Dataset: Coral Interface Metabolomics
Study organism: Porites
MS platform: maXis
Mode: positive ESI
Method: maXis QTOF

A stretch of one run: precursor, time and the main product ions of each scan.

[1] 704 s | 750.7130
430.695	999
374.730	716
372.735	622
434.688	535
254.819	462
432.693	431
428.697	400
483.703	366
256.821	327
488.653	302
376.730	250
429.734	243
487.688	223
427.737	187
216.912	181
485.701	169
258.818	167
486.661	167

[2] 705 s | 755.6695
488.656	999
432.696	667
434.690	357
196.854	350
430.695	343
492.651	320
486.653	313
544.613	313
256.812	281
312.780	274
541.658	256
370.751	251
372.736	242
546.613	235
254.816	198
490.597	177
376.727	175
202.194	166

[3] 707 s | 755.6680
488.653	999
490.651	891
430.687	698
432.692	538
374.729	399
254.823	355
485.689	303
434.695	245
258.811	225
314.777	210
256.815	208
428.697	197
486.659	175
487.689	171
438.691	167
467.186	163
358.184	158
370.751	156

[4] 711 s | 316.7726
302.197	999
174.055	957
261.163	943
252.107	900
315.177	900
303.117	887
198.862	858
213.111	844
233.098	830
315.237	830
196.862	802
162.083	788
315.133	788
256.115	732
158.056	717
149.053	690
256.819	690
162.988	661

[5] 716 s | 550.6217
550.628	999
256.810	168
298.346	111
104.978	109
100.100	107
167.097	97
398.301	93
191.048	87
440.976	87
507.977	86
80.930	85
254.048	85
389.185	85
177.103	83
350.989	83
208.889	82
256.258	82
123.033	79

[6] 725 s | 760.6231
490.654	999
254.814	809
546.610	571
548.610	513
488.654	343
374.734	261
436.682	244
432.698	242
256.814	234
372.737	230
550.603	230
196.859	201
314.773	201
370.740	178
430.694	174
434.688	153
117.046	147
349.168	145

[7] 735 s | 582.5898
282.273	999
299.297	407
300.297	203
537.530	184
283.280	167
256.815	158
150.023	134
509.281	134
281.288	130
284.051	125
265.988	123
209.072	121
265.090	117
76.959	115
210.882	115
216.917	115
95.069	112
580.499	112

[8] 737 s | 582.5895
282.274	999
299.299	512
300.300	493
283.278	289
537.534	272
80.934	253
260.806	226
284.276	218
310.295	218
407.148	199
259.124	182
370.232	169
481.519	169
140.897	161
276.123	161
580.492	155
103.992	147
256.805	142

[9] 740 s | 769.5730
256.813	999
430.691	862
258.811	605
432.694	551
492.652	458
428.695	435
488.650	412
372.736	335
312.783	278
546.627	276
254.818	270
370.737	250
548.613	237
233.015	229
316.773	227
608.569	227
550.604	206
610.566	188

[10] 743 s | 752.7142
430.695	999
432.689	507
488.657	459
428.696	452
374.733	445
485.692	434
490.654	397
256.814	276
486.650	254
370.735	243
372.737	232
434.690	220
427.742	187
436.692	174
254.817	172
130.089	170
483.695	170
550.924	170

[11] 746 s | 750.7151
432.692	999
430.693	924
374.732	416
372.737	330
488.655	299
256.816	287
483.695	274
510.552	231
427.745	207
254.818	197
486.662	183
431.722	178
312.984	176
376.734	171
355.386	159
376.802	152
378.714	152
266.841	144

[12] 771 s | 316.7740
80.933	999
105.025	596
315.151	542
274.159	534
237.106	519
99.069	488
186.995	472
278.131	472
82.931	465
173.065	449
196.856	441
138.895	426
213.115	418
200.843	410
279.132	410
219.149	387
125.046	380
190.090	380

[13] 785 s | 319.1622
319.162	999
213.105	738
107.046	388
236.090	189
237.108	182
262.118	182
263.109	153
278.135	153
111.058	148
303.120	147
238.101	133
260.123	126
215.082	120
258.168	118
304.128	116
261.107	115
279.136	111
122.060	110
